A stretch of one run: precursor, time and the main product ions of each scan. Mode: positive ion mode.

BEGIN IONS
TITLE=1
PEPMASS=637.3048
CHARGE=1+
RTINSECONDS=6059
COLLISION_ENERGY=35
525.3086 16
581.2852 100
END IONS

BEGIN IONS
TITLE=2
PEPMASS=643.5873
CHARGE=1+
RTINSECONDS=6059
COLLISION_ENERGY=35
223.2292 15
249.0282 15
393.4566 18
406.8088 15
483.1392 20
499.7853 27
607.7925 15
612.1902 19
625.5103 100
626.2075 45
END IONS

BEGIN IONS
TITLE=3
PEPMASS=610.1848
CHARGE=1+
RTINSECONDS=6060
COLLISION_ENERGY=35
221.0912 5
251.0341 2
267.0710 14
268.1418 6
281.0595 8
355.1116 100
356.1083 43
371.0472 5
372.1360 4
592.6351 3
END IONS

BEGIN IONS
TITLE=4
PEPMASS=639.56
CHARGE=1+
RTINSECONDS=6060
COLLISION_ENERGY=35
371.3911 15
389.3065 34
400.7445 8
406.9354 13
495.5494 55
527.2993 13
582.2569 21
583.3510 100
611.6154 18
621.4949 63
END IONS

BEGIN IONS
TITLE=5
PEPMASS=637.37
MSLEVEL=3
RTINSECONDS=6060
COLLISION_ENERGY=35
525.2492 8
581.3631 100
END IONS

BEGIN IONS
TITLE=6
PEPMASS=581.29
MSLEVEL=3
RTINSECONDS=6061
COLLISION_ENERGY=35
469.1882 8
525.2469 100
END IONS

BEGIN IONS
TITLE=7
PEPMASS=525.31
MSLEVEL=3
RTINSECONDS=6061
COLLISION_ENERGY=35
221.2250 2
413.1710 9
469.1914 100
END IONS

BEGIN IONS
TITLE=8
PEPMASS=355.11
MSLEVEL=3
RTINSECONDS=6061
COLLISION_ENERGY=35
267.1044 100
284.9493 10
339.0453 6
END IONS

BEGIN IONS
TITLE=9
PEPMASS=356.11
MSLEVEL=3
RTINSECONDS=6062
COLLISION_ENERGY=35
267.0302 45
268.0018 100
284.9766 3
285.9670 5
340.1036 4
END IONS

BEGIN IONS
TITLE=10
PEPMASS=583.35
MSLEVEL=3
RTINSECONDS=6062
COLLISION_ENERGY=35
338.2065 3
394.4059 3
395.1684 4
471.0800 3
525.6746 8
526.4659 18
527.3938 100
END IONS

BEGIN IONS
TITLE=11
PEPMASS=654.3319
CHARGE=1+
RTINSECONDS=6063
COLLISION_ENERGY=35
383.3326 4
439.2560 5
443.4344 3
569.6489 4
625.5204 2
635.4363 6
636.7135 19
637.3357 100
645.6124 2
END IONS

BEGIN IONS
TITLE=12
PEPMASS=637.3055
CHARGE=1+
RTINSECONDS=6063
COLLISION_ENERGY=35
525.3393 12
581.2615 100
END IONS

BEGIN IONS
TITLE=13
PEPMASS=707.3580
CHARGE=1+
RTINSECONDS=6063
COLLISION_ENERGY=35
272.7118 2
343.2616 3
365.2043 2
578.4379 2
585.9749 3
637.2223 100
676.1423 3
679.9837 4
688.5644 3
689.6927 9
END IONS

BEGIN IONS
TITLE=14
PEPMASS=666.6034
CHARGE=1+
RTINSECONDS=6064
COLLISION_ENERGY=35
338.1645 32
349.3594 68
435.3572 48
440.6699 48
468.4830 31
511.8392 63
554.3980 67
610.3082 68
617.4726 62
648.3639 100
END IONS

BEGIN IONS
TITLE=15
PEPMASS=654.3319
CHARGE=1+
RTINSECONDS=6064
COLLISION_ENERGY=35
311.1581 3
401.4158 3
402.3067 5
440.5100 3
460.9598 3
551.3433 5
599.5649 4
636.4892 4
637.7940 28
638.4770 100
END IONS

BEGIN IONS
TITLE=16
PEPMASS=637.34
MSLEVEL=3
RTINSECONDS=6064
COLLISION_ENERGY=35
315.1122 2
525.2077 14
581.3514 100
END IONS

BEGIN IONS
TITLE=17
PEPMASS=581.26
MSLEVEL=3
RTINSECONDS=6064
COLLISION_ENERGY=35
469.1945 7
525.3085 100
END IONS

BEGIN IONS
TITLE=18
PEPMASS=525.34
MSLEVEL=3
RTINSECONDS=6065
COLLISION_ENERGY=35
238.9154 6
343.0019 3
413.2490 5
469.2767 100
END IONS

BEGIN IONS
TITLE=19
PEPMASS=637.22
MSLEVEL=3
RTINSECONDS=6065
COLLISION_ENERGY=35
525.1888 13
581.3010 100
END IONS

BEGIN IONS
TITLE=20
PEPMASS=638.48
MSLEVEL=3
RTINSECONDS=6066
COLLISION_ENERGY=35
228.4522 2
300.3040 3
384.2527 2
387.8466 3
389.5891 2
526.4655 5
581.3693 11
582.3480 100
END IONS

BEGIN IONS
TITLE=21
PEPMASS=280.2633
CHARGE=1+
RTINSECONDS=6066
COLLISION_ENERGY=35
149.0505 2
151.0433 2
165.1244 2
179.0992 2
184.1474 2
245.2999 48
249.1374 3
263.1598 100
END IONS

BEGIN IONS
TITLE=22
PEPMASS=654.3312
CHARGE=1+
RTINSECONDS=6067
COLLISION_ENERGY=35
265.2761 10
383.4395 18
401.2613 14
439.4703 10
443.4547 14
599.4487 11
611.7405 10
635.4863 42
636.6428 38
637.3566 100
END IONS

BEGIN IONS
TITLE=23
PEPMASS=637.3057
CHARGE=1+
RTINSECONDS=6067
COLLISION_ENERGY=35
525.2713 11
581.3679 100
END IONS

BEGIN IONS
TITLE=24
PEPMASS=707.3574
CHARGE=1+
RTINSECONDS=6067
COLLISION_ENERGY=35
365.0501 5
464.4600 5
507.3278 8
579.5847 5
617.0910 9
637.3276 100
648.4664 5
675.5489 10
689.7684 6
690.5313 6
END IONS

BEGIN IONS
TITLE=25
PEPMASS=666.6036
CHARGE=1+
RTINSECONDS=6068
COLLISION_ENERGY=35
435.3400 29
457.3687 25
493.4593 39
510.8022 29
522.5349 32
552.4210 31
582.6462 31
610.2021 52
648.2925 100
649.1506 44
END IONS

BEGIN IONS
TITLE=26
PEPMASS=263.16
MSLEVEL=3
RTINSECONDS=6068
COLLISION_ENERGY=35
122.9924 4
135.0116 4
149.0576 7
161.0548 7
163.0835 5
175.1661 4
179.1400 5
189.1888 5
203.2366 4
245.2947 100
END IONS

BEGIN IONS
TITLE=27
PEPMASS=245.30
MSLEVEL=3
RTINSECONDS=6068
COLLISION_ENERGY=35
119.0455 16
133.0254 43
147.0482 54
149.0864 42
161.0035 75
163.1641 73
175.1576 100
189.0853 87
203.1791 52
217.1557 25
END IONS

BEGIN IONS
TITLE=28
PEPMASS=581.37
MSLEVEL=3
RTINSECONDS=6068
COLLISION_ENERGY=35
469.2411 7
525.2905 100
END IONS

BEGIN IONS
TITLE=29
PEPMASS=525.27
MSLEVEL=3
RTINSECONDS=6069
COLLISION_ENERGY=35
133.4418 8
215.2818 3
239.1190 7
413.1531 4
469.1522 100
END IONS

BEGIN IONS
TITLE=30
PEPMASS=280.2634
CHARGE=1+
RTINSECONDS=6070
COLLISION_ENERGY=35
170.1131 2
179.1691 3
184.1524 3
189.0843 3
245.2123 47
249.1008 2
263.1685 100
END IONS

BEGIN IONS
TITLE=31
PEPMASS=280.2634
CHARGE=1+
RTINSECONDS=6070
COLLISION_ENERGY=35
178.9682 3
225.1453 3
245.3027 4
246.2262 53
263.0487 12
264.3033 100
END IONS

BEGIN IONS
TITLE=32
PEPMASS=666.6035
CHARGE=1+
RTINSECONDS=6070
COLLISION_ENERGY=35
383.2322 36
383.8766 31
494.5521 66
522.5459 75
554.2949 43
576.5598 30
596.0685 41
599.3578 44
603.3367 37
648.6409 100
END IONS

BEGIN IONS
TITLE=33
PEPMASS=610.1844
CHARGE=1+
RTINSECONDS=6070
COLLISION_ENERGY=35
221.2427 4
266.9210 14
267.9913 5
281.1567 3
355.0514 100
356.0384 44
371.1550 8
490.1240 3
576.9685 4
577.8540 3
END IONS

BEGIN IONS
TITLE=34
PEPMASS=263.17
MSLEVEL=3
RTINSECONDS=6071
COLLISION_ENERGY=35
94.9394 4
123.0143 4
149.1379 3
151.0106 3
161.1292 5
163.1401 5
175.0330 5
177.2529 4
189.1195 3
245.1924 100
END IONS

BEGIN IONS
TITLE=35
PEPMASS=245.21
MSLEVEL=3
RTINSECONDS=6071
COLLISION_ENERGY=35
121.1096 25
133.0700 34
135.0885 30
147.1016 40
161.1556 94
163.1707 33
175.1911 100
189.1686 92
203.1058 36
217.1859 30
END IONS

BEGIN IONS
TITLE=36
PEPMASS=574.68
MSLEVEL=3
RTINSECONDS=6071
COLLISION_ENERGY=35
257.2579 8
302.3646 12
304.4084 19
306.4133 23
320.2261 20
322.3029 64
476.6028 8
556.5931 8
558.6863 100
559.8849 8
END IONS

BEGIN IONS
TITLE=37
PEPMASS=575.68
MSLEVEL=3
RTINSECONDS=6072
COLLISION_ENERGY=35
252.1586 28
263.6605 55
302.3096 29
313.5887 54
323.2702 77
367.4523 22
486.9520 34
559.2106 64
559.9037 74
571.4788 100
END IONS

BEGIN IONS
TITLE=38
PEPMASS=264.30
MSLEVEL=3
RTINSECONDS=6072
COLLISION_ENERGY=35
136.0950 5
150.0733 6
162.1158 11
164.2389 6
166.0565 8
176.1531 5
190.1488 8
218.1559 4
246.1722 100
249.0058 6
END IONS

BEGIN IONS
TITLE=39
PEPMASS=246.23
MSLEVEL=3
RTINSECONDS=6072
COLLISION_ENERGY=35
121.0149 35
134.0310 34
148.0482 38
161.0132 46
162.1321 52
175.4693 41
176.1927 38
190.0661 100
204.0244 29
218.1279 39
END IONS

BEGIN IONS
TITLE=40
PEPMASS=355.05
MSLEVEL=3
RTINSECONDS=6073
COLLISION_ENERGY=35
103.2808 2
267.0954 100
285.0727 14
308.1212 5
339.3239 5
END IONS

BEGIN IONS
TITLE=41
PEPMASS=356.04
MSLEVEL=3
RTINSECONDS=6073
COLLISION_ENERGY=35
267.2196 35
268.1602 100
285.4167 5
286.1047 4
309.0245 5
340.2850 4
END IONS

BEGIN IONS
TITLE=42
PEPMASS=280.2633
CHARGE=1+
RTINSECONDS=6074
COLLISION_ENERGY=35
137.0913 2
149.1980 2
165.0975 3
170.1410 2
175.1115 2
179.1106 3
184.1288 3
221.2013 2
245.2024 41
263.1901 100
END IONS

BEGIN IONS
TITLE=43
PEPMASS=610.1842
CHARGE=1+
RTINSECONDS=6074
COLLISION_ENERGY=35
221.0793 2
267.0232 15
281.0825 9
285.0817 3
355.1384 100
371.0447 5
489.1957 2
560.1680 2
591.4625 5
592.2975 3
END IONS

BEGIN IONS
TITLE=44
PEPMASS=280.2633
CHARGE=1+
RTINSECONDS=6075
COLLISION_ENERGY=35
166.1491 2
190.1945 2
197.2117 3
222.0510 3
246.2401 50
263.2630 8
264.1635 100
END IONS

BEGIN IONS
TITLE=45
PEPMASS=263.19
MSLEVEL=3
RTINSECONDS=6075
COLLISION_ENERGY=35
137.0378 4
146.9952 6
149.0986 5
151.0469 5
161.0965 4
165.1163 5
175.0891 5
189.1741 6
205.1273 6
245.2614 100
END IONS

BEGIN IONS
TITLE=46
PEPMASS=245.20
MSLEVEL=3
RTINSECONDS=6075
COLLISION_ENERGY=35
132.9608 35
134.9853 28
147.0878 67
148.9617 28
161.0607 100
163.1084 45
175.0846 64
189.1754 86
203.2015 44
217.0662 32
END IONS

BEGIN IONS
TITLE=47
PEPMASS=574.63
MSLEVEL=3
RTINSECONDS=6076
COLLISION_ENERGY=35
224.4087 10
295.3075 4
304.4460 9
312.2628 7
320.4572 15
321.4570 6
322.3854 22
556.6592 13
558.6002 100
559.7288 12
END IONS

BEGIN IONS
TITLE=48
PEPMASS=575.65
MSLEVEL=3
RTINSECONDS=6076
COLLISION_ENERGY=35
225.2113 18
303.4737 53
307.3532 31
320.5288 48
321.3855 88
407.3539 30
479.6207 16
558.0163 47
558.7921 100
559.5411 22
END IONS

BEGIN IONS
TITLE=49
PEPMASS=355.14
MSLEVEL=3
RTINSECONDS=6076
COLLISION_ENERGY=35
267.1016 100
284.9148 15
END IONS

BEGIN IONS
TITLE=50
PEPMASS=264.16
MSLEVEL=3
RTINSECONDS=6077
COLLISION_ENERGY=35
133.0689 3
162.0922 3
163.7322 4
166.2278 3
176.1775 5
176.8761 4
180.1563 3
192.4007 4
221.3676 3
246.1774 100
END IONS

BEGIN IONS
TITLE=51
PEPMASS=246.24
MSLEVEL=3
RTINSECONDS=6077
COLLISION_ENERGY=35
134.0311 32
147.0177 36
148.1748 55
149.0818 41
161.1106 69
162.0440 89
163.0551 37
176.1291 90
178.3025 28
190.2781 100
END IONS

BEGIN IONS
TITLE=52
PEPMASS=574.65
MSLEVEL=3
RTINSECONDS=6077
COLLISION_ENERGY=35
170.0421 11
198.2411 10
312.3451 17
320.2611 14
322.7291 24
407.9086 18
479.4471 10
557.1574 12
558.7226 100
559.5626 42
END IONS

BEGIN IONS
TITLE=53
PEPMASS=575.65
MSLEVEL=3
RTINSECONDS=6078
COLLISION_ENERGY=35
239.2831 25
266.5419 21
287.3611 19
320.3732 23
322.5107 34
491.7554 20
557.3824 37
558.8289 96
559.7301 100
560.5501 36
END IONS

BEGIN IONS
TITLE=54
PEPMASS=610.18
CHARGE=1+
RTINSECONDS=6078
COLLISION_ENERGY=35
221.1970 4
251.1118 2
267.1321 17
281.1586 12
355.0870 100
371.0134 4
576.7090 3
591.7427 2
592.5894 3
END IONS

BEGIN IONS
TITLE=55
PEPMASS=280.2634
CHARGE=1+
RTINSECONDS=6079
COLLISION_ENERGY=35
123.0522 2
140.0260 3
150.1406 2
205.1042 2
225.0038 3
239.3041 2
246.2975 57
250.0784 4
263.1731 16
264.2408 100
END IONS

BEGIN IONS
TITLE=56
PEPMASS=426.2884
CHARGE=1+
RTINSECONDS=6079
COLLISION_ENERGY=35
253.1555 22
263.2325 41
281.1553 78
282.3040 21
373.3614 49
380.2280 24
395.2397 33
408.2607 100
409.2595 31
416.6710 24
END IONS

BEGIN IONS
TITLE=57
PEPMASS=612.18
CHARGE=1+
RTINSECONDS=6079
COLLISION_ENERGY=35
267.1485 20
269.0799 19
355.1785 83
356.0544 70
357.1015 100
416.1932 9
490.5293 10
578.8621 12
593.9089 16
595.2986 38
END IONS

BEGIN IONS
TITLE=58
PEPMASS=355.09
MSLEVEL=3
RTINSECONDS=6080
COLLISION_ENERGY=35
214.9100 3
267.0130 100
267.6726 3
285.0637 11
END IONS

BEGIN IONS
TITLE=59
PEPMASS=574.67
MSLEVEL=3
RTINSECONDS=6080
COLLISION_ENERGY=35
294.9442 19
313.5923 22
320.2663 63
322.2867 100
459.1956 25
462.6177 22
490.9040 37
546.8860 12
558.5303 53
559.6500 30
END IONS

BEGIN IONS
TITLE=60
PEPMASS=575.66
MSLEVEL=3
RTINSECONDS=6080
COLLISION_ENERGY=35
295.4036 66
305.3925 15
321.3132 100
334.9001 17
366.5398 13
447.3752 18
477.5693 12
558.9028 43
559.5886 44
END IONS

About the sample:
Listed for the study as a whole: food metagenome, blank sample
Mass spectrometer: LTQ-FT (Thermo Fisher Scientific)
Sample: food: Liquid milk; organism: food metagenome
Project: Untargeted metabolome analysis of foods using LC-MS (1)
